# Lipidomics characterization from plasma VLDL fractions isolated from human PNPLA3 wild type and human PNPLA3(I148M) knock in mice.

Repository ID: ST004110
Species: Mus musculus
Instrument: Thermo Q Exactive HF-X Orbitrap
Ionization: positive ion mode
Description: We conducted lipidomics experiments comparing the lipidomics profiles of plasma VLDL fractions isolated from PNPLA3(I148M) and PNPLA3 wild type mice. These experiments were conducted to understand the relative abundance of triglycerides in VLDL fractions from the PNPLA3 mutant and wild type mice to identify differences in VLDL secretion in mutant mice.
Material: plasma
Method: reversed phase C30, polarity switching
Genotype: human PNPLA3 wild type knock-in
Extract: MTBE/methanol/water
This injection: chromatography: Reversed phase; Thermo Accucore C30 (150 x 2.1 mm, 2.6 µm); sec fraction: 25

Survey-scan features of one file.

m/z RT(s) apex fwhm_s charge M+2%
231.135 1269 2.5e5 15 - -
224.949 1269 2.2e5 5 - -
212.139 1269 2.1e5 12 - -
240.171 1269 1.9e5 16 - -
903.849 1270 6.8e5 3 - -
498.400 1270 5.2e5 277 - -
870.830 1270 3.5e5 4 - -
647.628 1270 3.3e5 10 - -
940.831 1270 2.6e5 4 - -
202.138 1270 2.5e5 20 - -
215.175 1270 2.3e5 18 - -
246.128 1271 5.9e5 60 - -
359.167 1271 4.3e5 23 - -
354.336 1271 3.9e5 13 - -
231.159 1271 3.7e5 55 - -
229.166 1271 3.4e5 86 - -
212.149 1271 3.3e5 26 - -
927.866 1271 3.0e5 4 - -
211.180 1271 2.5e5 44 - -
483.409 1272 4.8e5 253 - -
277.239 1272 4.6e5 183 - -
512.301 1273 3.7e5 42 - -
241.129 1273 2.6e5 123 - -
225.446 1274 7.2e5 6 - -
225.453 1274 6.7e5 6 - -
603.533 1274 5.9e5 7 - -
893.793 1274 5.7e5 6 - -
364.342 1274 5.2e5 16 - -
527.435 1274 3.8e5 16 - -
617.634 1274 2.9e5 22 - -
299.183 1274 5.5e5 44 - -
921.731 1274 5.1e5 14 - -
227.212 1274 4.4e5 25 - -
967.840 1274 4.2e5 4 - -
232.112 1274 4.2e5 56 - -
956.830 1274 4.1e5 4 1 -
420.332 1274 3.4e5 10 - -
291.253 1274 2.9e5 7 - -
319.284 1274 2.7e5 35 - -
408.368 1275 5.6e5 406 - -
229.155 1275 4.8e5 258 - -
301.488 1275 3.4e5 9 - -
686.657 1275 2.9e5 23 - -
224.832 1276 8.1e5 10 - -
290.269 1276 6.4e5 54 - -
600.469 1276 3.2e5 15 - -
679.635 1276 3.1e5 16 - -
321.264 1276 2.9e5 17 - -
408.332 1276 2.7e5 16 - -
453.325 1277 2.8e5 12 - -
393.333 1278 4.3e5 69 - -
915.815 1279 6.2e5 12 - -
212.188 1279 6.0e5 11 - -
212.194 1279 4.9e5 13 - -
891.815 1279 4.6e5 4 - -
212.439 1279 3.3e5 5 - -
213.087 1279 3.2e5 12 - -
201.160 1279 3.1e5 25 - -
212.445 1279 3.0e5 4 - -
717.616 1279 2.9e5 20 - -
269.197 1279 2.9e5 21 - -
962.821 1279 2.9e5 4 - -
388.254 1279 2.4e5 19 - -
307.249 1279 2.3e5 38 - -
869.701 1280 6.1e5 4 - -
785.673 1280 5.1e5 9 - -
261.066 1280 3.0e5 6 - -
309.130 1280 2.3e5 17 - -
241.096 1281 2.6e5 17 - -
214.217 1281 2.2e5 22 - -
287.147 1281 2.0e5 16 - -
252.181 1281 2.0e5 9 - -
786.681 1281 4.9e5 18 - -
938.817 1281 3.9e5 7 - -
272.155 1281 2.8e5 37 - -
956.830 1281 2.2e5 4 - -
647.628 1281 1.8e5 13 - -
232.154 1281 1.7e5 18 - -
765.718 1281 1.6e5 7 - -
721.586 1282 7.9e5 20 - -
517.257 1282 4.9e5 26 - -
986.892 1282 2.9e5 18 - -
229.166 1282 2.4e5 19 - -
430.364 1282 1.8e5 18 - -
261.110 1283 6.3e5 20 - -
341.266 1283 3.5e5 15 - -
261.242 1283 1.8e5 6 - -
399.308 1284 4.7e5 26 - -
283.224 1284 2.8e5 18 - -
712.604 1284 2.4e5 3 - -
293.270 1284 2.2e5 21 - -
437.194 1284 2.1e5 15 - -
372.280 1284 1.9e5 16 - -
341.157 1284 1.7e5 8 - -
728.619 1284 1.5e5 4 - -
207.149 1284 1.4e5 11 - -
886.787 1285 5.6e5 5 1 -
680.579 1285 2.8e5 17 - -
934.828 1285 2.3e5 5 - -
370.355 1285 2.0e5 4 - -
367.336 1285 1.8e5 9 - -
385.347 1285 1.7e5 4 - -
227.070 1285 1.6e5 11 - -
311.256 1285 1.6e5 11 - -
337.105 1286 4.1e5 24 - -
688.639 1286 4.0e5 22 - -
716.621 1286 3.4e5 5 - -
415.303 1286 2.9e5 36 - -
735.638 1286 1.5e5 7 - -
278.160 1286 1.4e5 11 - -
355.282 1287 7.0e5 20 1 -
867.743 1287 6.1e5 6 1 -
955.774 1287 4.7e5 6 1 -
841.726 1287 3.6e5 6 1 -
957.786 1287 3.0e5 11 - -
1021.856 1287 2.5e5 5 - -
705.590 1287 2.3e5 14 - -
255.085 1287 2.3e5 15 - -
243.157 1287 2.1e5 37 - -
453.398 1287 2.0e5 19 - -
343.246 1287 1.9e5 9 - -
329.193 1287 1.9e5 15 - -
202.144 1287 1.6e5 11 - -
407.335 1287 1.6e5 9 - -
283.187 1287 1.5e5 8 - -
425.287 1287 1.5e5 11 - -
443.183 1288 2.9e5 23 - -
1022.860 1288 2.6e5 4 - -
799.650 1288 2.3e5 5 - -
219.145 1288 2.0e5 14 - -
814.716 1288 2.0e5 8 - -
323.145 1288 1.9e5 11 - -
204.160 1288 1.8e5 12 - -
551.241 1288 2.5e5 16 - -
989.863 1288 2.4e5 16 - -
1002.849 1288 2.2e5 3 1 -
751.633 1288 1.6e5 14 - -
244.141 1288 1.5e5 9 - -
335.978 1288 1.5e5 8 - -
281.233 1288 1.4e5 10 - -
215.125 1289 3.8e5 21 - -
369.298 1289 2.3e5 13 - -
893.758 1290 6.8e5 5 1 -
685.436 1290 3.9e5 15 - -
929.759 1290 3.9e5 5 1 -
959.840 1290 3.7e5 6 1 -
739.572 1290 3.0e5 18 - -
995.839 1290 2.7e5 4 - -
443.334 1290 2.5e5 40 - -
210.160 1290 1.9e5 8 - -
939.821 1290 1.8e5 6 - -
254.161 1290 1.5e5 6 - -
207.085 1291 2.8e5 18 - -
269.065 1291 2.8e5 17 - -
505.510 1291 2.4e5 17 - -
409.198 1291 1.8e5 14 - -
263.149 1291 1.7e5 16 - -
210.085 1291 1.5e5 7 - -
673.698 1291 1.4e5 4 - -
220.106 1291 1.4e5 8 - -
679.575 1292 5.5e5 19 - -
392.313 1292 3.7e5 17 - -
958.793 1292 2.2e5 10 - -
250.178 1293 8.2e5 24 - -
978.847 1293 4.2e5 23 1 -
722.590 1293 4.1e5 20 - -
215.079 1293 3.8e5 22 - -
406.329 1293 3.4e5 25 - -
409.312 1293 2.8e5 21 - -
344.176 1293 2.8e5 20 - -
483.272 1293 1.9e5 16 - -
725.688 1293 1.9e5 7 - -
221.176 1293 1.9e5 16 - -
686.440 1293 1.8e5 14 - -
669.629 1293 1.5e5 11 - -
942.849 1294 7.9e5 8 - -
350.266 1294 3.6e5 26 - -
940.831 1294 2.1e5 8 - -
272.970 1294 1.9e5 17 - -
294.939 1294 1.9e5 5 - -
769.693 1294 1.8e5 4 - -
469.393 1294 1.8e5 6 - -
291.254 1294 1.5e5 10 - -
267.157 1294 1.5e5 12 - -
263.187 1294 1.4e5 7 - -
751.518 1296 6.0e5 135 - -
932.777 1296 5.7e5 7 - -
315.178 1296 3.2e5 43 - -
255.075 1296 2.6e5 39 - -
689.693 1296 2.3e5 19 - -
294.155 1296 1.7e5 12 - -
240.145 1296 1.7e5 8 - -
225.699 1297 6.6e5 5 - -
257.124 1297 5.3e5 326 - -
923.747 1297 4.2e5 12 1 -
969.861 1297 4.0e5 4 1 -
225.950 1297 3.9e5 12 - -
344.228 1297 3.0e5 33 - -
759.674 1297 2.8e5 37 - -
266.196 1297 1.8e5 17 - -
225.706 1297 4.7e5 7 - -
339.051 1297 4.0e5 228 - -
958.846 1297 3.9e5 10 - -
617.635 1297 3.1e5 31 - -
225.957 1297 2.9e5 10 - -
210.099 1297 2.5e5 58 - -
279.181 1297 2.4e5 19 - -
373.183 1297 2.1e5 20 - -
239.080 1297 2.1e5 18 - -
668.617 1297 2.0e5 10 - -
343.224 1297 2.0e5 20 - -
224.829 1298 4.8e5 7 - -
359.167 1298 4.7e5 64 - -
995.802 1298 3.7e5 4 - -
309.228 1298 2.9e5 20 - -
785.688 1298 2.9e5 15 - -
289.162 1298 2.4e5 39 - -
339.178 1298 2.0e5 23 - -
1033.913 1299 6.4e5 6 1 -
997.812 1299 5.0e5 5 - -
971.843 1299 4.0e5 4 - -
701.583 1299 3.3e5 9 - -
859.765 1299 3.3e5 15 - -
265.239 1299 3.3e5 22 - -
230.124 1299 2.8e5 39 - -
729.658 1300 4.2e5 126 - -
299.110 1300 3.7e5 24 - -
224.834 1300 3.7e5 11 - -
225.196 1300 2.3e5 8 - -
469.394 1300 2.2e5 17 - -
533.541 1300 1.9e5 16 - -
496.386 1300 1.7e5 6 - -
452.395 1301 6.3e5 243 - -
933.787 1301 6.2e5 5 1 -
248.045 1301 3.9e5 19 - -
748.526 1301 3.1e5 61 - -
452.358 1301 2.8e5 34 - -
212.692 1302 4.9e5 6 - -
204.117 1302 3.7e5 18 - -
212.698 1302 3.5e5 6 - -
871.717 1302 3.4e5 3 - -
237.134 1302 2.8e5 61 - -
212.139 1302 2.5e5 33 - -
294.155 1302 2.3e5 6 - -
733.508 1302 2.0e5 7 - -
325.198 1302 1.7e5 23 - -
893.831 1303 3.5e5 5 - -
283.080 1303 2.8e5 38 - -
321.264 1303 1.9e5 18 - -
212.159 1303 1.6e5 19 - -
790.686 1303 7.2e5 105 1 -
883.799 1303 5.6e5 4 1 -
551.503 1303 4.8e5 5 - -
203.139 1303 4.7e5 18 - -
215.180 1303 3.9e5 4 - -
247.242 1303 3.4e5 4 - -
637.624 1303 3.3e5 10 - -
203.180 1303 3.0e5 4 - -
1071.940 1303 2.9e5 16 1 -
246.120 1303 2.8e5 25 - -
255.085 1303 2.7e5 41 - -
278.269 1303 2.4e5 6 - -
265.202 1303 2.2e5 16 - -
202.144 1303 2.0e5 14 - -
547.289 1303 1.8e5 12 - -
243.211 1304 8.1e5 5 - -
697.593 1304 7.8e5 6 1 -
785.655 1304 7.7e5 5 - -
257.226 1304 6.0e5 5 - -
747.523 1304 5.8e5 101 - -
281.136 1304 5.1e5 342 - -
409.255 1304 4.0e5 21 - -
735.549 1304 3.7e5 5 - -
259.242 1304 3.7e5 5 - -
415.211 1304 3.5e5 294 - -
287.273 1304 3.3e5 7 - -
219.211 1304 3.0e5 4 - -
293.270 1304 2.5e5 16 - -
309.131 1304 2.3e5 16 - -
283.187 1304 2.2e5 6 - -
587.588 1304 2.1e5 5 - -
269.161 1304 2.1e5 35 - -
477.478 1304 2.1e5 16 - -
432.238 1304 2.0e5 11 - -
771.672 1304 1.9e5 16 - -
301.162 1304 1.8e5 14 - -
409.372 1304 1.7e5 5 - -
367.325 1305 7.7e5 297 - -
829.726 1305 7.2e5 6 1 -
938.818 1305 3.7e5 6 - -
207.160 1305 2.9e5 56 - -
787.664 1305 2.7e5 4 - -
266.148 1305 2.4e5 89 - -
345.188 1305 1.9e5 15 - -
213.098 1306 3.7e5 98 - -
214.217 1306 2.5e5 41 - -
268.176 1306 2.3e5 12 - -
249.171 1306 2.1e5 17 - -
209.165 1306 1.7e5 9 - -
934.826 1307 3.7e5 4 1 -
233.079 1307 3.2e5 40 - -
746.659 1307 3.0e5 17 - -
263.082 1307 2.2e5 10 - -
288.253 1307 2.0e5 10 - -
311.183 1307 1.8e5 5 - -
313.162 1307 1.8e5 14 - -
281.160 1307 1.8e5 13 - -
215.125 1308 3.4e5 9 - -
390.298 1308 2.4e5 9 - -
335.219 1308 1.7e5 9 - -
584.474 1308 1.5e5 6 - -
355.282 1309 7.6e5 10 - -
709.614 1309 3.0e5 11 - -
299.110 1309 2.7e5 10 - -
680.579 1309 2.4e5 8 - -
986.890 1309 2.3e5 11 - -
466.377 1309 1.9e5 9 - -
325.198 1309 1.9e5 9 - -
204.160 1309 1.7e5 7 - -
432.280 1309 1.4e5 5 - -
786.687 1310 2.6e5 9 - -
739.574 1310 2.5e5 9 - -
287.147 1310 1.7e5 8 - -
231.120 1310 1.5e5 3 - -
215.175 1310 1.5e5 8 - -
940.833 1311 4.3e5 5 1 -
328.254 1311 4.1e5 9 - -
213.110 1311 3.3e5 14 - -
227.100 1311 3.2e5 36 - -
551.241 1311 2.4e5 11 - -
265.127 1311 1.8e5 11 - -
1004.862 1311 1.8e5 4 - -
743.679 1311 1.6e5 4 - -
814.715 1311 1.6e5 5 - -
837.591 1311 1.5e5 7 - -
221.176 1311 1.5e5 10 - -
414.270 1311 1.5e5 4 - -
311.256 1311 1.4e5 5 - -
267.143 1311 1.4e5 7 - -
1007.864 1311 2.6e5 10 - -
443.183 1311 2.5e5 9 - -
373.183 1311 1.6e5 10 - -
483.272 1311 1.5e5 5 - -
255.106 1312 8.1e5 12 - -
745.657 1312 6.0e5 118 - -
374.303 1312 4.0e5 11 - -
895.773 1312 3.8e5 5 1 -
858.792 1312 3.0e5 7 - -
344.176 1312 2.9e5 12 - -
961.856 1312 2.5e5 4 1 -
283.224 1312 2.4e5 10 - -
365.136 1312 2.3e5 8 - -
989.864 1312 1.8e5 8 - -
278.160 1312 1.8e5 3 - -
726.611 1312 1.7e5 11 - -
329.194 1312 1.6e5 10 - -
212.176 1312 1.5e5 8 - -
739.705 1312 1.4e5 5 - -
310.235 1313 5.1e5 11 - -
376.319 1313 4.8e5 11 - -
275.124 1313 4.6e5 9 - -
413.266 1313 4.1e5 10 - -
760.667 1313 3.9e5 40 - -
685.436 1313 3.5e5 9 1 -
207.085 1313 2.9e5 11 - -
915.823 1313 2.2e5 4 - -
770.693 1313 2.1e5 8 - -
875.753 1313 2.0e5 13 - -
437.193 1313 1.8e5 6 - -
765.720 1313 1.7e5 11 - -
229.199 1314 3.8e5 38 - -
406.329 1314 3.6e5 10 - -
392.314 1314 3.1e5 17 - -
869.758 1314 2.4e5 3 - -
725.689 1314 2.2e5 10 - -
785.689 1314 2.1e5 10 - -
204.124 1314 1.7e5 7 - -
207.149 1314 1.4e5 7 - -
978.849 1315 5.5e5 7 1 -
231.135 1315 2.3e5 38 - -
258.156 1315 1.6e5 13 - -
245.136 1315 1.4e5 8 - -
241.202 1316 1.9e5 7 - -
265.166 1316 1.8e5 10 - -
542.427 1317 2.8e5 34 - -
829.799 1317 2.7e5 26 - -
248.124 1317 2.5e5 16 - -
212.149 1317 2.0e5 39 - -
563.534 1317 1.9e5 8 - -
336.311 1318 6.5e5 12 - -
239.127 1318 6.1e5 9 - -
306.300 1318 3.6e5 8 - -
666.607 1318 2.8e5 17 - -
981.865 1318 2.7e5 10 - -
712.551 1318 2.5e5 6 - -
340.332 1318 2.4e5 17 - -
294.939 1318 2.4e5 24 - -
301.487 1318 2.2e5 5 - -
263.149 1318 2.0e5 18 - -
659.603 1318 2.0e5 54 - -
